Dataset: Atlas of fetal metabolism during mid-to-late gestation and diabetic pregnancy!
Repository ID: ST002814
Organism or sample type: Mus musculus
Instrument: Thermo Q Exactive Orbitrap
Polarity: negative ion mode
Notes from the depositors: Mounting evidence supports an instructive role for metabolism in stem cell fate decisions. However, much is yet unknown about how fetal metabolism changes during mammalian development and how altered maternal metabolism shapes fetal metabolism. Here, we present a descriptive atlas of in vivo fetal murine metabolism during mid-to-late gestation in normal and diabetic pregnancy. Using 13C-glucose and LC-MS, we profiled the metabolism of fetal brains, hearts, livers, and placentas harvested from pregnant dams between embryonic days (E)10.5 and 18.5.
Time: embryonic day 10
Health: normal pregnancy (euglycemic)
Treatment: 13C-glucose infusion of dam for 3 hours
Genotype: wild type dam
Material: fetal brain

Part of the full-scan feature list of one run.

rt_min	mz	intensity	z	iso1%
3.48	266.0889	3.7e4	-	-
3.48	259.0137	3.4e4	-	-
3.48	212.0012	3.3e4	-	-
3.48	399.0572	3.0e4	-	-
3.48	200.0018	2.9e4	-	-
3.48	321.0799	2.8e4	-	-
3.48	445.1986	2.2e4	-	-
3.48	166.0601	1.7e4	-	-
3.48	114.0184	1.6e4	-	-
3.48	259.9202	1.6e4	-	-
3.48	152.5334	1.6e4	-	-
3.48	128.0089	1.5e4	-	-
3.48	86.0233	1.5e4	-	-
3.48	485.1989	1.3e4	-	-
3.53	90.0174	2.0e5	-	-
3.53	281.0984	1.7e5	1	10
3.53	322.0762	1.1e5	1	13
3.53	400.0533	1.0e5	1	17
3.53	429.1900	8.0e4	1	18
3.53	462.1906	5.1e4	-	-
3.53	198.0034	5.0e4	-	-
3.53	236.0227	4.0e4	-	-
3.53	451.1723	3.4e4	-	-
3.53	459.1948	2.7e4	-	-
3.53	182.0085	2.5e4	-	-
3.53	219.1000	2.1e4	-	-
3.53	344.1106	1.7e4	-	-
3.53	171.0763	1.4e4	-	-
3.53	288.0575	1.4e4	-	-
3.53	440.1402	1.3e4	-	-
3.59	73.0281	1.4e5	-	-
3.59	88.0390	6.2e4	-	-
3.59	182.9738	5.8e4	-	-
3.59	218.0656	4.7e4	-	-
3.59	218.0914	4.7e4	-	-
3.59	194.9049	4.5e4	-	-
3.59	144.0288	4.0e4	-	-
3.59	180.0403	2.9e4	-	-
3.59	256.0586	2.4e4	-	-
3.59	165.0291	1.9e4	-	-
3.59	218.1465	1.9e4	-	-
3.59	256.0932	1.7e4	-	-
3.59	145.0598	1.6e4	-	-
3.64	124.9995	8.7e4	-	-
3.64	218.0689	4.8e4	-	-
3.64	218.1893	4.7e4	-	-
3.64	221.0292	2.7e4	-	-
3.64	153.0179	1.9e4	-	-
3.64	182.9789	1.9e4	-	-
3.64	88.0026	1.2e4	-	-
3.69	408.1138	1.4e5	1	20
3.69	218.1379	4.8e4	-	-
3.69	274.1116	2.4e4	-	-
3.69	416.0996	1.8e4	-	-
3.69	184.9684	1.6e4	-	-
3.69	107.0594	1.5e4	-	-
3.69	138.9999	1.3e4	-	-
3.75	161.0079	2.8e5	1	6
3.75	164.0011	2.5e5	-	-
3.75	110.9743	1.6e5	-	-
3.75	71.0124	1.2e5	-	-
3.75	210.9851	7.6e4	-	-
3.75	400.0908	6.4e4	-	-
3.75	184.9669	5.3e4	-	-
3.75	370.9542	4.3e4	-	-
3.75	300.9865	3.5e4	-	-
3.75	133.0596	3.0e4	-	-
3.75	330.0857	2.8e4	-	-
3.75	430.0955	2.2e4	-	-
3.75	328.1063	1.8e4	-	-
3.75	422.0731	1.8e4	-	-
3.75	371.0375	1.8e4	-	-
3.75	178.9928	1.6e4	-	-
3.75	244.0991	1.5e4	-	-
3.75	120.9952	1.4e4	-	-
3.75	94.9760	1.1e4	-	-
3.80	356.0286	2.4e5	1	16
3.80	142.0496	1.7e5	-	-
3.80	385.1278	1.4e5	1	18
3.80	180.0325	3.5e4	-	-
3.80	187.9988	3.5e4	-	-
3.80	362.9686	3.1e4	-	-
3.80	166.0406	2.2e4	-	-
3.80	301.0716	2.2e4	-	-
3.80	170.0195	2.1e4	-	-
3.80	166.0095	1.9e4	-	-
3.80	202.0712	1.8e4	-	-
3.80	109.0393	1.8e4	-	-
3.80	417.9597	1.7e4	-	-
3.85	168.0235	2.8e5	-	-
3.85	168.0125	1.1e5	-	-
3.85	182.8957	7.0e4	-	-
3.85	183.0267	6.4e4	-	-
3.85	173.0443	5.7e4	-	-
3.85	100.0026	4.7e4	-	-
3.85	250.9778	1.5e4	-	-
3.85	219.0871	1.2e4	-	-
3.85	400.1367	1.2e4	-	-
3.91	92.0328	2.9e5	-	-
3.91	112.0502	1.7e5	-	-
3.91	339.9822	7.7e4	-	-
3.91	298.1054	4.5e4	-	-
3.91	166.0110	2.0e4	-	-
3.91	190.0169	1.7e4	-	-
3.91	460.1748	1.4e4	-	-
3.97	235.0715	7.7e4	-	-
3.97	216.0867	3.5e4	-	-
3.97	72.9917	3.3e4	-	-
3.97	166.0458	2.2e4	-	-
3.97	165.9605	2.1e4	-	-
3.97	152.0703	1.9e4	-	-
3.97	169.0859	1.6e4	-	-
3.97	225.0869	1.6e4	-	-
3.97	179.5596	1.3e4	-	-
4.02	139.9976	1.3e5	-	-
4.02	190.0709	1.1e5	1	19
4.02	164.0938	4.7e4	-	-
4.02	193.0811	3.9e4	-	-
4.02	296.0993	3.5e4	-	-
4.02	368.0285	3.1e4	-	-
4.02	164.0156	2.8e4	-	-
4.02	248.0533	2.6e4	-	-
4.02	379.1713	2.5e4	-	-
4.02	251.0779	2.2e4	-	-
4.02	164.0568	2.1e4	-	-
4.02	74.0232	2.0e4	-	-
4.02	208.0605	1.8e4	-	-
4.02	126.0183	1.3e4	-	-
4.07	167.0200	1.5e5	-	-
4.07	147.0438	6.4e4	-	-
4.07	181.0260	6.1e4	-	-
4.07	336.8977	5.2e4	-	-
4.07	351.1317	2.8e4	-	-
4.07	103.0496	2.8e4	-	-
4.07	166.0238	2.3e4	-	-
4.07	275.9345	1.7e4	-	-
4.07	103.0422	1.5e4	-	-
4.12	89.0113	1.4e5	-	-
4.12	182.9714	8.7e4	-	-
4.12	183.0416	8.4e4	-	-
4.12	182.9698	7.3e4	-	-
4.12	215.1279	6.2e4	-	-
4.12	82.9527	5.8e4	-	-
4.12	164.0471	4.1e4	-	-
4.12	148.0601	2.8e4	-	-
4.12	377.1050	2.5e4	-	-
4.12	353.1141	2.3e4	-	-
4.12	257.9240	2.3e4	-	-
4.12	204.0670	2.2e4	-	-
4.12	185.0557	1.7e4	-	-
4.12	167.0162	1.6e4	-	-
4.12	198.1126	1.4e4	-	-
4.12	165.0678	1.4e4	-	-
4.18	90.0354	1.5e5	-	-
4.18	91.0526	1.1e5	-	-
4.18	245.0771	1.1e5	-	-
4.18	183.0294	1.0e5	-	-
4.18	201.0566	6.3e4	-	-
4.18	116.9581	5.3e4	-	-
4.18	199.0377	4.3e4	-	-
4.18	164.1264	3.7e4	-	-
4.18	185.0266	3.7e4	-	-
4.18	150.0217	3.4e4	-	-
4.18	350.1085	3.2e4	-	-
4.18	103.0664	3.0e4	-	-
4.18	166.1098	3.0e4	-	-
4.18	95.0037	2.6e4	-	-
4.18	135.0286	2.2e4	-	-
4.18	162.0670	2.1e4	-	-
4.18	470.0076	1.9e4	-	-
4.18	300.1445	1.8e4	-	-
4.18	163.0388	1.5e4	-	-
4.23	90.0488	1.5e5	-	-
4.23	89.0274	1.5e5	-	-
4.23	239.0391	1.1e5	-	-
4.23	233.0830	9.5e4	-	-
4.23	91.0403	6.7e4	-	-
4.23	115.0190	5.0e4	-	-
4.23	317.0162	4.5e4	-	-
4.23	236.0930	4.4e4	-	-
4.23	238.0430	3.4e4	-	-
4.23	224.0821	3.0e4	-	-
4.23	133.0300	2.9e4	-	-
4.23	261.0213	2.6e4	-	-
4.23	232.0865	2.6e4	-	-
4.23	240.1427	2.2e4	-	-
4.23	89.0926	2.1e4	-	-
4.23	334.0260	2.1e4	-	-
4.23	110.0346	1.4e4	-	-
4.28	89.0338	2.9e5	-	-
4.28	89.0441	2.3e5	-	-
4.28	92.0449	1.5e5	-	-
4.28	359.1241	1.5e5	-	-
4.28	338.0361	1.1e5	-	-
4.28	92.0371	9.8e4	-	-
4.28	182.9547	8.1e4	-	-
4.28	161.0637	4.2e4	-	-
4.28	184.9307	3.0e4	-	-
4.28	166.0283	2.9e4	-	-
4.28	174.0396	2.6e4	-	-
4.28	118.0293	2.6e4	-	-
4.28	166.0570	2.5e4	-	-
4.28	194.9388	2.5e4	-	-
4.28	137.0231	2.2e4	-	-
4.28	178.0239	1.6e4	-	-
4.28	156.9420	1.5e4	-	-
4.33	288.9854	2.6e5	1	14
4.33	224.0214	2.5e5	1	12
4.33	221.0113	2.4e5	-	-
4.33	90.0358	1.3e5	-	-
4.33	291.9956	1.3e5	-	-
4.33	270.9749	1.3e5	-	-
4.33	188.0508	1.3e5	-	-
4.33	90.0494	1.2e5	-	-
4.33	192.0643	1.0e5	-	-
4.33	91.0532	8.1e4	-	-
4.33	92.0390	7.4e4	-	-
4.33	223.0385	6.8e4	-	-
4.33	222.0149	6.5e4	-	-
4.33	223.0181	6.3e4	-	-
4.33	179.0581	5.8e4	-	-
4.33	227.0315	5.4e4	-	-
4.33	93.0372	4.3e4	-	-
4.33	366.9623	4.1e4	-	-
4.33	182.9291	4.0e4	-	-
4.33	363.0804	3.7e4	-	-
4.33	154.0244	3.4e4	-	-
4.33	137.0262	2.9e4	-	-
4.33	205.0279	2.6e4	-	-
4.33	103.0506	2.5e4	-	-
4.33	110.0233	2.5e4	-	-
4.33	182.9765	2.1e4	-	-
4.33	382.0523	2.1e4	-	-
4.33	263.0935	1.9e4	-	-
4.33	169.0857	1.7e4	-	-
4.39	172.0603	8.1e4	-	-
4.39	182.8955	7.0e4	-	-
4.39	136.0682	6.0e4	-	-
4.39	273.9850	5.8e4	-	-
4.39	287.9892	5.5e4	-	-
4.39	133.0508	5.3e4	-	-
4.39	232.9238	4.3e4	-	-
4.39	164.0341	3.9e4	-	-
4.39	217.0345	3.8e4	-	-
4.39	411.0886	3.6e4	-	-
4.39	290.9992	3.1e4	-	-
4.39	208.9336	2.9e4	-	-
4.39	130.0797	2.9e4	-	-
4.39	184.9889	2.8e4	-	-
4.39	126.0295	2.8e4	-	-
4.39	269.9785	2.8e4	-	-
4.39	288.0576	2.7e4	-	-
4.39	328.0447	2.3e4	-	-
4.39	211.0076	2.3e4	-	-
4.39	201.0509	2.0e4	-	-
4.39	260.0589	2.0e4	-	-
4.39	234.0866	2.0e4	-	-
4.39	213.1123	1.8e4	-	-
4.39	142.0859	1.8e4	-	-
4.39	364.0842	1.6e4	-	-
4.44	90.0033	1.2e5	-	-
4.44	226.0824	1.1e5	-	-
4.44	89.0176	1.1e5	-	-
4.44	304.0518	9.5e4	-	-
4.44	91.0064	8.4e4	-	-
4.44	183.0270	7.8e4	-	-
4.44	162.0217	7.3e4	-	-
4.44	130.1248	6.1e4	-	-
4.44	154.9460	5.8e4	-	-
4.44	90.0232	5.8e4	-	-
4.44	112.9596	5.1e4	-	-
4.44	130.0900	4.1e4	-	-
4.44	149.0546	4.0e4	-	-
4.44	229.0925	3.9e4	-	-
4.44	360.1274	2.9e4	-	-
4.44	219.0765	2.8e4	-	-
4.44	365.0871	2.8e4	-	-
4.44	174.9535	2.6e4	-	-
4.44	160.9481	2.4e4	-	-
4.44	249.1489	2.2e4	-	-
4.44	235.0386	2.1e4	-	-
4.44	103.0276	2.0e4	-	-
4.44	166.0648	1.8e4	-	-
4.44	358.8796	1.8e4	-	-
4.44	244.1183	1.7e4	-	-
4.44	199.0600	1.7e4	-	-
4.50	182.9366	1.2e5	-	-
4.50	130.0695	1.0e5	-	-
4.50	182.9875	9.6e4	-	-
4.50	343.0624	5.7e4	-	-
4.50	145.0128	4.3e4	-	-
4.50	173.9563	4.1e4	-	-
4.50	268.9454	3.7e4	-	-
4.50	166.0302	3.4e4	-	-
4.50	94.9689	3.3e4	-	-
4.50	165.9966	2.7e4	-	-
4.50	178.0247	2.7e4	-	-
4.50	243.1231	2.4e4	-	-
4.50	78.9940	2.2e4	-	-
4.50	129.9989	1.7e4	-	-
4.50	260.1286	1.7e4	-	-
4.50	259.9201	1.5e4	-	-
4.55	89.0261	2.7e5	1	13
4.55	92.0569	2.4e5	-	-
4.55	92.0361	1.8e5	-	-
4.55	325.9666	9.6e4	-	-
4.55	207.0764	9.4e4	-	-
4.55	270.1013	8.7e4	-	-
4.55	348.0903	7.7e4	-	-
4.55	79.9556	6.1e4	-	-
4.55	118.0496	4.7e4	-	-
4.55	174.0760	3.8e4	-	-
4.55	184.9323	3.8e4	-	-
4.55	197.0208	3.7e4	-	-
4.55	175.0601	3.6e4	-	-
4.55	272.1079	3.0e4	-	-
4.55	226.0744	2.5e4	-	-
4.55	159.0286	2.5e4	-	-
4.55	310.1290	2.3e4	-	-
4.55	193.0495	2.1e4	-	-
4.55	85.0029	1.9e4	-	-
4.55	231.1228	1.4e4	-	-
4.60	92.0100	2.2e5	-	-
4.60	160.0966	2.2e5	1	9
4.60	204.0867	1.8e5	1	10
4.60	161.0442	1.5e5	-	-
4.60	301.9998	9.8e4	-	-
4.60	144.9741	9.4e4	-	-
4.60	130.1262	7.9e4	-	-
4.60	130.0910	5.6e4	-	-
4.60	160.1240	5.1e4	-	-
4.60	266.1151	4.7e4	-	-
4.60	173.9830	4.5e4	-	-
4.60	92.0460	4.0e4	-	-
4.60	152.0518	4.0e4	-	-
4.60	166.0605	3.9e4	-	-
4.60	324.1654	3.6e4	-	-
4.60	142.9948	3.2e4	-	-
4.60	350.0972	3.0e4	-	-
4.60	122.0710	3.0e4	-	-
4.60	196.0718	2.8e4	-	-
4.60	241.1073	2.2e4	-	-
4.60	308.0725	2.2e4	-	-
4.60	243.0866	2.1e4	-	-
4.60	393.0712	1.9e4	-	-
4.60	130.0654	1.8e4	-	-
4.60	154.0608	1.8e4	-	-
4.60	128.0178	1.8e4	-	-
4.60	100.0515	1.5e4	-	-
4.60	363.0896	1.5e4	-	-
4.60	80.0103	1.4e4	-	-
4.66	264.1083	1.5e5	1	17
4.66	158.1173	1.4e5	1	20
4.66	201.1121	9.4e4	-	-
4.66	184.0969	3.9e4	-	-
4.66	152.0210	3.8e4	-	-
4.66	150.0159	2.7e4	-	-
4.66	152.0504	2.6e4	-	-
4.66	286.0901	2.3e4	-	-
4.66	306.0572	1.9e4	-	-
4.66	156.9878	1.5e4	-	-
4.66	130.0954	1.4e4	-	-
4.71	235.9528	2.3e5	-	-
4.71	217.0820	1.9e5	1	24
4.71	202.1074	1.6e5	1	18
4.71	182.9909	9.9e4	-	-
4.71	130.1016	8.4e4	-	-
4.71	220.0921	7.9e4	-	-
4.71	204.1142	5.2e4	-	-
4.71	171.0035	5.0e4	-	-
4.71	208.0717	4.2e4	-	-
4.71	236.9791	3.9e4	-	-
4.71	184.9870	3.4e4	-	-
4.71	220.1182	2.7e4	-	-
4.71	236.9524	2.5e4	-	-
4.71	131.0830	2.3e4	-	-
4.71	267.0827	2.3e4	-	-
4.71	128.0496	1.9e4	-	-
4.71	283.0879	1.8e4	-	-
4.71	128.0726	1.7e4	-	-
4.71	237.9497	1.4e4	-	-
4.71	127.9959	1.4e4	-	-
4.76	152.0087	1.4e5	-	-
4.76	273.0757	1.2e5	1	9
4.76	176.0553	7.9e4	-	-
4.76	300.1194	5.3e4	-	-
4.76	444.1976	4.6e4	-	-
4.76	280.0779	4.4e4	-	-
4.76	101.9794	4.2e4	-	-
4.76	136.0060	4.0e4	-	-
4.76	213.0118	2.9e4	-	-
4.76	123.9873	2.7e4	-	-
4.76	130.0132	2.2e4	-	-
4.76	281.0619	1.8e4	-	-
4.76	239.9865	1.4e4	-	-
4.76	88.0026	1.3e4	-	-
4.81	182.9376	9.1e4	-	-
4.81	130.0708	5.6e4	-	-
4.81	179.0658	5.4e4	-	-
4.81	130.1041	4.7e4	-	-
